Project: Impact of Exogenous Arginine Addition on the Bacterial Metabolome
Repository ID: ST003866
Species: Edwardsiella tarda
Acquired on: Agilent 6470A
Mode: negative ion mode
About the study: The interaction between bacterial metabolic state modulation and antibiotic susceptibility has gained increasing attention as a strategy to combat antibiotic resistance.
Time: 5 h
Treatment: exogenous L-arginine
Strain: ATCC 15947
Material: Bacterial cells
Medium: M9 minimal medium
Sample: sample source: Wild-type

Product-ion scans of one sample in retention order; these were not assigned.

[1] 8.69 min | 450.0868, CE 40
# Strong, >30%
253.217
# Medium, 10-30%
78.958
# Weak, <10%
140.011 / 196.037

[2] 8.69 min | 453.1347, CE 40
# Strong, >30%
112.984 / 253.217 / 254.220 / 255.223 / 256.226
# Medium, 10-30%
78.958 / 248.961
# Weak, <10%
80.962 / 140.011 / 180.972 / 196.037 / 197.041 / 198.041

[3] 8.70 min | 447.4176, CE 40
# Strong, >30%
146.960 / 174.955 / 242.943
# Medium, 10-30%
118.964 / 214.992
# Weak, <10%
89.966 / 149.005

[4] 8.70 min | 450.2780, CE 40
# Strong, >30%
253.217
# Medium, 10-30%
78.958
# Weak, <10%
140.011 / 196.037 / 254.220

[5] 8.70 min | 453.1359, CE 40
# Strong, >30%
112.984 / 253.217 / 254.220 / 255.223 / 256.226
# Medium, 10-30%
78.958 / 248.960
# Weak, <10%
80.962 / 140.011 / 180.972 / 196.037 / 197.040 / 198.042

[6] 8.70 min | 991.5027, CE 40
# Strong, >30%
253.217 / 450.262
# Medium, 10-30%
78.958 / 196.037
# Weak, <10%
140.011 / 254.220 / 518.249 / 923.519

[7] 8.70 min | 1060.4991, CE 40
# Strong, >30%
78.958 / 253.217 / 254.220 / 450.262 / 451.266
# Medium, 10-30%
196.037 / 220.003 / 519.258 / 924.522
# Weak, <10%
140.010 / 152.995 / 253.187 / 253.245 / 518.250

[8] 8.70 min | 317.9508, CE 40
# Strong, >30%
112.985 / 113.987 / 249.148 / 250.152
# Medium, 10-30%
94.111 / 278.983

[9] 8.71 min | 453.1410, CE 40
# Strong, >30%
112.984 / 253.217 / 254.220 / 255.223 / 256.226
# Medium, 10-30%
78.958 / 80.962 / 248.960
# Weak, <10%
140.011 / 180.972 / 196.037 / 197.041 / 198.041 / 217.905

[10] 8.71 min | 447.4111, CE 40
# Strong, >30%
146.960 / 174.955 / 218.021 / 242.943
# Medium, 10-30%
217.994 / 444.235
# Weak, <10%
198.807

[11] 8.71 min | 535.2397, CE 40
# Strong, >30%
61.987 / 78.958 / 253.217 / 450.262 / 535.238
# Medium, 10-30%
152.995 / 196.037 / 221.271
# Weak, <10%
63.047 / 140.010 / 164.927 / 221.245 / 254.221 / 311.845

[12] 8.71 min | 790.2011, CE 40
# Strong, >30%
112.985 / 218.170 / 253.217 / 450.265 / 518.247
# Medium, 10-30%
78.958 / 196.037
# Weak, <10%
177.885 / 180.973 / 237.198 / 398.045 / 515.097 / 534.075

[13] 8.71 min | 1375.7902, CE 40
# Strong, >30%
253.217 / 254.221 / 450.263 / 924.521
# Medium, 10-30%
196.038 / 451.264 / 923.516

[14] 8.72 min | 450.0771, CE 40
# Strong, >30%
253.217
# Medium, 10-30%
78.958
# Weak, <10%
140.011 / 196.037

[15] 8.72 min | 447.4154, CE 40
# Strong, >30%
146.960 / 174.955 / 242.943
# Medium, 10-30%
253.218
# Weak, <10%
78.958 / 161.811 / 208.839 / 210.191 / 217.174 / 243.103 / 298.986 / 327.787

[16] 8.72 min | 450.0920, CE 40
# Strong, >30%
253.218
# Medium, 10-30%
78.958
# Weak, <10%
140.011 / 196.037

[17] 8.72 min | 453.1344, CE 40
# Strong, >30%
112.984 / 253.217 / 254.220 / 255.223 / 256.226
# Medium, 10-30%
78.958 / 248.960
# Weak, <10%
80.962 / 140.010 / 180.972 / 196.037 / 198.042

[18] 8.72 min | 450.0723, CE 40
# Strong, >30%
253.218
# Medium, 10-30%
78.958
# Weak, <10%
140.011 / 196.037

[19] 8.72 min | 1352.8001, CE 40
# Strong, >30%
253.217 / 450.262
# Weak, <10%
196.037 / 254.221 / 451.266

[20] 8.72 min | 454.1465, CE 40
# Strong, >30%
227.201 / 255.223
# Medium, 10-30%
78.958 / 152.995 / 253.217 / 254.220 / 256.227
# Weak, <10%
112.984 / 224.801 / 224.823 / 227.175 / 257.229

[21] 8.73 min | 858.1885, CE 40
# Strong, >30%
112.984 / 253.217 / 518.251
# Medium, 10-30%
68.049 / 78.958 / 113.053 / 125.154 / 196.037 / 255.884 / 286.087 / 286.922 / 336.960 / 450.261

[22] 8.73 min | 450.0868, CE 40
# Strong, >30%
253.217
# Medium, 10-30%
78.958
# Weak, <10%
140.011 / 196.037

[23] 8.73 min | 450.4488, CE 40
# Strong, >30%
253.217
# Medium, 10-30%
78.958
# Weak, <10%
140.011 / 196.037 / 254.220

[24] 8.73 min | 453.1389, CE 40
# Strong, >30%
112.984 / 253.217 / 254.220 / 255.223 / 256.226
# Medium, 10-30%
78.958 / 248.960
# Weak, <10%
80.962 / 140.010 / 180.972 / 196.037 / 197.040 / 198.042

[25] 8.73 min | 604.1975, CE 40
# Strong, >30%
115.919 / 130.943
# Medium, 10-30%
78.958 / 100.932
# Weak, <10%
116.927 / 152.995 / 279.969 / 551.517

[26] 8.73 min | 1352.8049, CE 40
# Strong, >30%
253.217 / 450.262
# Medium, 10-30%
218.240
# Weak, <10%
196.037 / 218.266 / 450.329

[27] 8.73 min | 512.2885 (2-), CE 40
# Strong, >30%
152.995 / 253.217 / 267.233 / 512.289
# Medium, 10-30%
78.958 / 757.346
# Weak, <10%
254.219 / 268.235 / 303.437 / 603.334 / 694.816

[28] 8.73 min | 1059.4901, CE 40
# Strong, >30%
253.217 / 450.263
# Medium, 10-30%
78.958 / 196.037 / 518.251
# Weak, <10%
140.011 / 152.995 / 221.257 / 923.516

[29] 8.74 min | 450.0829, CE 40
# Strong, >30%
253.217
# Medium, 10-30%
78.958
# Weak, <10%
140.011 / 196.037

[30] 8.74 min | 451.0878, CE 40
# Strong, >30%
78.958 / 253.217 / 254.221
# Medium, 10-30%
140.011 / 196.037

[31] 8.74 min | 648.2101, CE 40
# Strong, >30%
78.958 / 152.995 / 164.926 / 196.037 / 534.216
# Medium, 10-30%
101.979 / 368.226 / 383.170 / 457.348 / 602.203

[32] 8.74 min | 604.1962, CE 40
# Strong, >30%
115.919 / 130.943 / 218.082
# Medium, 10-30%
100.932 / 218.056
# Weak, <10%
51.985 / 78.958 / 89.053 / 152.995 / 226.803 / 233.217 / 267.234 / 310.914 / 319.958

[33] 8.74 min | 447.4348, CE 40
# Strong, >30%
146.960 / 174.955 / 242.942
# Weak, <10%
78.958 / 80.055 / 155.028 / 224.811

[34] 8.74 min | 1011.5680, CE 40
# Strong, >30%
78.958 / 152.995
# Medium, 10-30%
253.217 / 267.233 / 546.283 / 560.298 / 1011.571
# Weak, <10%
96.968 / 218.115

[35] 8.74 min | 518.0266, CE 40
# Strong, >30%
253.217 / 450.263
# Medium, 10-30%
78.958
# Weak, <10%
196.037

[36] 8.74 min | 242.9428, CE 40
# Strong, >30%
146.960 / 174.955
# Medium, 10-30%
118.965

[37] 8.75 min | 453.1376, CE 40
# Strong, >30%
112.984 / 248.960 / 253.217 / 254.220 / 255.223 / 256.226
# Medium, 10-30%
78.958 / 180.972 / 218.803
# Weak, <10%
80.962 / 140.010 / 196.037 / 198.041

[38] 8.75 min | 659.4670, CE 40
# Strong, >30%
253.217 / 255.234
# Medium, 10-30%
78.958 / 224.812 / 224.834 / 659.474
# Weak, <10%
92.129 / 135.875 / 152.996 / 526.520 / 647.419

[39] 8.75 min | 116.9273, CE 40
# Strong, >30%
116.928
# Medium, 10-30%
99.925
# Weak, <10%
100.925

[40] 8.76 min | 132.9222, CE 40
# Strong, >30%
115.920
# Medium, 10-30%
132.922
# Weak, <10%
116.919 / 117.917

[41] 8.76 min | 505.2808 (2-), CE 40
# Strong, >30%
152.995 / 253.217 / 267.233 / 505.280
# Medium, 10-30%
78.958 / 218.097 / 757.339
# Weak, <10%
196.036 / 218.072 / 254.220 / 268.235 / 589.323 / 603.338 / 743.332

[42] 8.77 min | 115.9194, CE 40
# Strong, >30%
99.925 / 115.920

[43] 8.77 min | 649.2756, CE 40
# Strong, >30%
78.958 / 152.994 / 171.006 / 217.902 / 217.929
# Medium, 10-30%
649.279
# Weak, <10%
108.015 / 149.916 / 226.251 / 288.059 / 421.237

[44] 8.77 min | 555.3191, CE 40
# Strong, >30%
78.958 / 152.995 / 218.272 / 253.217 / 555.322
# Medium, 10-30%
218.246
# Weak, <10%
60.916 / 69.953 / 227.201 / 254.221 / 381.207 / 386.338

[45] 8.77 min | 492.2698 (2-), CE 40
# Strong, >30%
217.815 / 227.201 / 253.217 / 424.247
# Medium, 10-30%
78.958 / 267.233 / 492.273
# Weak, <10%
75.685 / 152.995 / 283.816 / 295.263 / 303.435 / 303.468 / 623.269

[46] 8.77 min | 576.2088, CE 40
# Strong, >30%
78.958 / 152.995 / 217.815 / 253.217
# Medium, 10-30%
134.107 / 217.774 / 217.855 / 224.800 / 224.823 / 267.234

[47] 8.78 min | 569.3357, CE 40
# Strong, >30%
253.217 / 569.336
# Medium, 10-30%
78.958 / 152.995 / 217.833
# Weak, <10%
217.869 / 541.303

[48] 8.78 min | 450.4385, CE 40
# Strong, >30%
253.217
# Medium, 10-30%
78.958
# Weak, <10%
140.011 / 196.037 / 254.221

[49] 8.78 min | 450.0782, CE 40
# Strong, >30%
253.217
# Medium, 10-30%
78.958
# Weak, <10%
140.011 / 196.037

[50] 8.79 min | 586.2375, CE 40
# Strong, >30%
253.217 / 450.263
# Medium, 10-30%
78.958 / 196.037 / 518.248
# Weak, <10%
140.010 / 152.995 / 254.220 / 586.238

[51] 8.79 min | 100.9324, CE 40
# Strong, >30%
100.932
# Weak, <10%
57.033 / 73.028 / 86.000

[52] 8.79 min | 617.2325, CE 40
# Strong, >30%
217.919 / 253.217 / 481.255
# Medium, 10-30%
78.958 / 152.996
# Weak, <10%
102.870 / 228.122 / 297.199 / 301.768 / 372.364 / 583.025 / 584.780

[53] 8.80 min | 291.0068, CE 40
# Strong, >30%
112.985 / 147.127 / 154.993 / 166.992 / 186.998 / 204.989 / 250.992 / 281.989

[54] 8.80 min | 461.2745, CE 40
# Strong, >30%
62.090 / 221.253 / 221.278 / 234.000 / 253.216 / 267.233

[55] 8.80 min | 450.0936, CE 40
# Strong, >30%
253.217
# Medium, 10-30%
78.958
# Weak, <10%
140.011 / 196.037

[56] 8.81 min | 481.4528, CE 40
# Strong, >30%
253.217
# Medium, 10-30%
152.995
# Weak, <10%
78.958 / 254.220

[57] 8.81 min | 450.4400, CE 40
# Strong, >30%
253.217
# Medium, 10-30%
78.958
# Weak, <10%
140.011 / 196.037 / 254.221

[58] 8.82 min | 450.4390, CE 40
# Strong, >30%
253.217
# Medium, 10-30%
78.958
# Weak, <10%
140.011 / 196.037 / 254.221

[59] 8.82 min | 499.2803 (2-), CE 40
# Strong, >30%
218.197 / 218.232 / 218.340 / 218.364
# Medium, 10-30%
152.995 / 158.978 / 218.318 / 227.201 / 241.218 / 253.218 / 286.225 / 499.286 / 682.441 / 864.718

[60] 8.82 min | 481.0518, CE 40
# Strong, >30%
253.217
# Medium, 10-30%
152.995
# Weak, <10%
78.958

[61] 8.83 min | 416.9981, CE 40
# Strong, >30%
217.645
# Medium, 10-30%
217.620 / 303.453
# Weak, <10%
71.632 / 170.510 / 374.347

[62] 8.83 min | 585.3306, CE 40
# Strong, >30%
218.267 / 253.217 / 585.332
# Medium, 10-30%
78.958 / 152.995
# Weak, <10%
254.220 / 450.263

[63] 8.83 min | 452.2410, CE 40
# Strong, >30%
112.984 / 218.166 / 227.201 / 253.217 / 254.221 / 255.224
# Medium, 10-30%
78.958 / 152.995 / 180.972 / 248.960
# Weak, <10%
122.000 / 131.993 / 196.036 / 332.780

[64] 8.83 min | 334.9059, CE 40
# Strong, >30%
115.920 / 130.943 / 218.803
# Medium, 10-30%
100.932 / 124.916 / 266.986

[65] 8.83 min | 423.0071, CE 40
# Strong, >30%
78.958 / 227.201 / 255.234
# Medium, 10-30%
80.964 / 152.994 / 218.755 / 218.799 / 224.825 / 225.185 / 254.221 / 423.003
# Weak, <10%
96.966 / 148.092 / 224.804

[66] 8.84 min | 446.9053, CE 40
# Strong, >30%
146.960 / 174.955 / 220.022 / 242.943
# Weak, <10%
118.966 / 168.903 / 242.198 / 242.880 / 254.187 / 310.931 / 325.350

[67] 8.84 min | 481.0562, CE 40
# Strong, >30%
253.217
# Medium, 10-30%
152.995
# Weak, <10%
78.958

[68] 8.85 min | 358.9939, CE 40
# Strong, >30%
186.997 / 254.984 / 358.996
# Medium, 10-30%
54.974 / 79.059

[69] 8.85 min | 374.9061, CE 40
# Strong, >30%
102.956
# Medium, 10-30%
92.903

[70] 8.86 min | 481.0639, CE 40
# Strong, >30%
253.217
# Medium, 10-30%
152.995
# Weak, <10%
78.958

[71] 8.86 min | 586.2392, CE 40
# Strong, >30%
78.958 / 152.995 / 220.146 / 253.216 / 450.262
# Medium, 10-30%
254.221 / 395.181 / 518.248
# Weak, <10%
279.275

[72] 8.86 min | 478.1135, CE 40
# Strong, >30%
253.217
# Medium, 10-30%
177.103 / 208.199 / 280.184

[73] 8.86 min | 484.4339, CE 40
# Strong, >30%
78.958 / 217.752 / 253.217 / 254.220 / 255.224 / 256.226
# Medium, 10-30%
152.995 / 227.201 / 255.805 / 353.042 / 366.806 / 473.208
# Weak, <10%
154.999 / 228.206

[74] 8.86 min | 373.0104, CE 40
# Strong, >30%
174.955 / 193.248 / 202.168 / 248.996 / 289.008 / 304.982 / 332.996 / 352.989

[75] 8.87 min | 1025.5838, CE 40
# Strong, >30%
78.958 / 152.995 / 267.233 / 993.563
# Medium, 10-30%
253.217 / 560.301 / 1025.587
# Weak, <10%
96.968

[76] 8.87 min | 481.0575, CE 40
# Strong, >30%
253.217
# Medium, 10-30%
152.995
# Weak, <10%
78.958

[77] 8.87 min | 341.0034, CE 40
# Strong, >30%
68.000 / 216.988 / 236.995 / 252.990 / 320.993

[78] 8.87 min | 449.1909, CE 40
# Strong, >30%
253.217
# Medium, 10-30%
78.958 / 152.995
# Weak, <10%
196.037 / 381.206

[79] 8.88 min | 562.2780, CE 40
# Strong, >30%
152.995 / 253.216
# Medium, 10-30%
78.958 / 218.990 / 219.017 / 450.264 / 562.281
# Weak, <10%
76.959 / 78.962 / 192.071 / 193.805 / 226.917 / 429.422

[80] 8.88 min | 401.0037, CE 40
# Strong, >30%
219.042 / 219.069 / 400.998
# Medium, 10-30%
128.999 / 134.115 / 266.985 / 360.236 / 360.991

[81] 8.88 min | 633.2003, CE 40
# Strong, >30%
78.958 / 307.999 / 351.991
# Medium, 10-30%
82.902 / 119.888 / 127.844 / 223.883 / 233.963 / 299.880 / 355.749 / 384.798 / 496.677 / 517.358 / 544.428

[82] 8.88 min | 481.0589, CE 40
# Strong, >30%
253.217
# Medium, 10-30%
152.995
# Weak, <10%
78.958

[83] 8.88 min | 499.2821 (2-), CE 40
# Strong, >30%
152.995 / 158.977 / 219.030 / 499.279
# Medium, 10-30%
78.958 / 152.787 / 253.219 / 255.233 / 267.235 / 342.210 / 500.801 / 878.803

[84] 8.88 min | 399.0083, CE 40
# Strong, >30%
96.959 / 227.200 / 228.204 / 229.207 / 230.209 / 338.983

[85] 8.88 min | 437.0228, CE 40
# Strong, >30%
78.958 / 241.217 / 267.234 / 268.236
# Medium, 10-30%
110.926 / 251.734

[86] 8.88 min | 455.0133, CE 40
# Strong, >30%
227.201
# Medium, 10-30%
152.995
# Weak, <10%
78.958

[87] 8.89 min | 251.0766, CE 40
# Strong, >30%
90.904 / 112.984 / 114.988 / 116.995

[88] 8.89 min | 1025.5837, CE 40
# Strong, >30%
78.958 / 152.995 / 267.232
# Medium, 10-30%
218.040 / 253.217 / 560.299 / 993.558 / 1025.592
# Weak, <10%
96.969

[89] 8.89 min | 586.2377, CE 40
# Strong, >30%
78.958 / 152.995 / 253.216 / 450.261
# Medium, 10-30%
157.037 / 383.815

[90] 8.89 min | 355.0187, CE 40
# Strong, >30%
70.969 / 210.997 / 224.807 / 224.829 / 231.004 / 314.984 / 334.992

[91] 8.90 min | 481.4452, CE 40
# Strong, >30%
253.217
# Medium, 10-30%
152.995
# Weak, <10%
78.958
